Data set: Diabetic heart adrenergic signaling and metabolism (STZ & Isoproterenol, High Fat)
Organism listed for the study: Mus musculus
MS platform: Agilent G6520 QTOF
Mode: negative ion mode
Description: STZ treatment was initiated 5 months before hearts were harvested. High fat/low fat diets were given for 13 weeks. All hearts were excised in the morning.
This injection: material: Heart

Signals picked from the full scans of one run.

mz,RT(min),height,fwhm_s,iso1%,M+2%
471.262,15.81,6.9e2,7,-,-
403.002,15.82,7.3e2,30,-,-
365.231,15.84,8.8e2,12,-,-
346.093,15.84,6.8e2,18,-,-
312.907,15.86,1.1e3,43,-,-
477.277,15.86,9.0e2,4,-,-
486.252,15.86,8.1e2,10,-,-
671.350,15.86,7.2e2,12,-,-
297.824,15.87,1.3e3,74,-,-
263.007,15.87,9.1e2,13,-,-
607.381,15.87,8.6e2,7,-,-
485.273,15.87,8.2e2,12,-,-
288.071,15.87,8.1e2,18,-,-
341.037,15.87,8.0e2,10,-,-
591.321,15.87,7.0e2,6,-,-
636.358,15.87,6.9e2,94,-,-
257.823,15.89,1.1e3,10,-,-
938.998,15.89,8.0e2,52,-,-
465.263,15.89,7.8e2,6,-,-
365.892,15.89,7.8e2,38,-,-
331.102,15.89,7.6e2,11,-,-
197.809,15.89,7.5e2,12,-,-
233.048,15.91,1.1e3,10,-,-
347.211,15.91,9.4e2,11,-,-
318.151,15.91,8.8e2,12,-,-
293.895,15.91,8.2e2,6,-,-
443.134,15.91,8.0e2,33,-,-
329.097,15.91,7.1e2,14,-,-
474.270,15.92,8.9e2,8,-,-
637.351,15.92,8.4e2,13,-,-
276.055,15.92,8.2e2,7,-,-
476.333,15.94,1.4e3,41,-,-
504.299,15.94,1.3e3,59,-,-
278.159,15.95,8.0e2,8,-,-
565.309,15.95,7.1e2,14,-,-
516.299,15.95,7.0e2,11,-,-
299.821,15.97,8.6e2,46,-,-
442.136,15.97,8.1e2,47,-,-
643.359,15.97,7.0e2,52,-,-
291.102,15.97,7.0e2,36,-,-
445.275,15.99,9.1e2,10,-,-
499.277,15.99,8.0e2,26,-,-
532.314,15.99,7.5e2,7,-,-
176.047,16.00,1.5e3,101,-,-
304.171,16.00,8.4e2,95,-,-
409.281,16.00,8.0e2,26,-,-
415.282,16.00,7.8e2,33,-,-
475.299,16.02,1.1e3,15,-,-
317.094,16.02,1.0e3,19,-,-
661.370,16.04,7.5e2,26,-,-
406.249,16.04,7.2e2,37,-,-
579.329,16.04,6.8e2,27,-,-
316.064,16.05,7.4e2,27,-,-
591.335,16.05,7.3e2,37,-,-
177.039,16.05,7.1e2,7,-,-
619.341,16.07,7.1e2,30,-,-
233.045,16.09,1.2e3,15,-,-
294.891,16.09,8.9e2,56,-,-
486.259,16.09,8.1e2,34,-,-
465.259,16.09,7.9e2,19,-,-
331.108,16.09,6.9e2,9,-,-
209.936,16.10,1.4e3,109,-,-
255.234,16.10,1.1e3,57,-,-
471.262,16.10,6.9e2,9,-,-
671.339,16.12,1.0e3,45,-,-
197.810,16.12,8.4e2,18,-,-
607.384,16.12,8.3e2,9,-,-
609.354,16.12,7.1e2,10,-,-
446.250,16.14,9.1e2,27,-,-
531.302,16.15,8.7e2,9,-,-
195.035,16.15,7.4e2,47,-,-
347.213,16.17,8.4e2,13,-,-
485.265,16.17,8.1e2,26,-,-
519.114,16.17,7.8e2,45,-,-
116.962,16.19,1.3e3,22,-,-
326.029,16.19,1.1e3,16,-,-
637.355,16.19,1.0e3,16,46,-
418.239,16.19,9.0e2,19,-,-
257.928,16.19,8.9e2,26,-,-
176.901,16.20,1.1e3,15,-,-
311.907,16.20,9.2e2,38,-,-
248.974,16.20,7.8e2,30,-,-
565.306,16.20,6.9e2,15,-,-
195.811,16.20,6.9e2,11,-,-
361.188,16.22,1.0e3,6,-,-
138.939,16.22,8.6e2,7,-,-
370.874,16.22,7.2e2,16,-,-
939.006,16.22,7.0e2,12,-,-
448.276,16.24,1.1e3,36,-,-
517.280,16.24,1.1e3,27,-,-
546.314,16.24,7.8e2,29,-,-
304.067,16.24,7.6e2,7,-,-
582.362,16.25,7.3e2,10,-,-
250.984,16.27,1.5e3,16,-,-
828.986,16.27,8.4e2,10,-,-
527.284,16.27,7.9e2,16,-,-
459.308,16.29,1.2e3,10,-,-
263.007,16.29,1.1e3,12,-,-
529.293,16.29,1.0e3,10,-,-
506.297,16.29,7.5e2,20,-,-
490.291,16.30,1.2e3,37,-,-
233.050,16.30,1.1e3,8,-,-
197.810,16.30,8.1e2,42,-,-
162.841,16.30,8.1e2,35,-,-
529.290,16.32,1.3e3,130,-,-
317.094,16.32,7.3e2,11,-,-
195.910,16.32,6.9e2,20,-,-
177.035,16.32,6.8e2,6,-,-
270.903,16.34,1.0e3,9,-,-
582.373,16.34,7.7e2,21,-,-
445.262,16.34,7.2e2,8,-,-
420.257,16.34,6.9e2,12,-,-
475.295,16.35,1.0e3,22,-,-
290.905,16.35,9.4e2,13,-,-
532.310,16.35,9.2e2,20,-,-
531.296,16.35,8.4e2,8,-,-
299.822,16.35,7.5e2,19,-,-
436.284,16.35,7.2e2,23,-,-
259.983,16.35,7.0e2,28,-,-
465.245,16.37,1.0e3,22,-,-
673.367,16.37,9.8e2,11,-,-
326.030,16.37,9.5e2,12,-,-
404.233,16.37,8.2e2,17,-,-
431.281,16.39,8.6e2,8,-,-
196.996,16.39,6.9e2,13,-,-
168.839,16.39,6.8e2,14,-,-
347.093,16.40,1.5e3,69,-,-
491.273,16.40,1.3e3,18,-,-
661.376,16.40,6.8e2,29,-,-
250.985,16.42,1.2e3,6,-,-
176.898,16.42,1.1e3,14,-,-
409.283,16.42,7.8e2,24,-,-
511.300,16.42,7.3e2,18,-,-
346.092,16.42,7.0e2,10,-,-
418.233,16.44,9.5e2,9,-,-
617.349,16.45,1.2e3,198,-,-
346.881,16.45,6.8e2,45,-,-
235.113,16.47,7.0e2,47,-,-
192.072,16.47,7.0e2,37,-,-
289.911,16.49,1.1e3,121,-,-
444.243,16.50,1.6e3,103,-,-
289.070,16.50,8.5e2,15,-,-
607.376,16.50,8.0e2,41,-,-
317.098,16.50,6.9e2,12,-,-
499.279,16.52,9.4e2,14,-,-
432.266,16.52,9.0e2,8,-,-
329.095,16.52,8.8e2,47,-,-
219.847,16.52,8.3e2,20,-,-
259.923,16.52,8.2e2,32,-,-
637.346,16.52,7.8e2,11,-,-
294.891,16.54,9.7e2,40,-,-
460.236,16.54,8.0e2,12,-,-
1005.011,16.54,7.7e2,279,-,-
516.291,16.54,7.4e2,16,-,-
335.905,16.54,6.9e2,59,-,-
257.926,16.55,9.7e2,38,-,-
311.904,16.55,8.1e2,35,-,-
276.051,16.57,9.9e2,30,-,-
418.239,16.57,8.9e2,13,-,-
116.958,16.59,1.4e3,6,-,-
347.214,16.59,9.3e2,23,-,-
211.080,16.59,9.2e2,44,-,-
405.167,16.59,8.8e2,10,-,-
693.971,16.59,7.7e2,62,-,-
436.285,16.59,7.3e2,32,-,-
365.228,16.62,9.8e2,29,-,-
502.271,16.62,8.4e2,17,-,-
464.277,16.63,9.0e2,33,-,-
1005.023,16.63,7.0e2,9,-,-
475.300,16.65,1.2e3,39,-,-
326.031,16.65,7.6e2,7,-,-
451.314,16.65,7.3e2,6,-,-
441.136,16.67,1.1e3,8,-,-
404.226,16.67,7.4e2,8,-,-
390.129,16.67,6.8e2,21,-,-
450.310,16.68,1.3e3,6,-,-
263.010,16.68,1.2e3,37,-,-
504.293,16.68,1.1e3,8,-,-
517.287,16.68,1.1e3,7,-,-
582.366,16.68,7.7e2,16,-,-
177.034,16.70,7.9e2,7,-,-
474.266,16.70,7.7e2,16,-,-
217.103,16.70,6.8e2,23,-,-
235.922,16.73,7.8e2,11,-,-
318.148,16.73,7.7e2,15,-,-
491.267,16.75,1.6e3,10,-,-
289.064,16.75,1.1e3,7,-,-
331.105,16.75,8.4e2,32,-,-
136.893,16.77,1.2e3,148,-,-
431.278,16.77,8.6e2,28,-,-
464.280,16.78,7.4e2,7,-,-
404.234,16.80,9.4e2,21,-,-
504.296,16.82,1.0e3,6,-,-
991.954,16.82,7.7e2,180,-,-
248.973,16.82,7.3e2,8,-,-
490.289,16.83,1.3e3,33,-,-
441.133,16.83,1.3e3,7,-,-
174.061,16.83,1.1e3,129,-,-
195.035,16.83,8.1e2,27,-,-
473.284,16.85,1.6e3,9,-,-
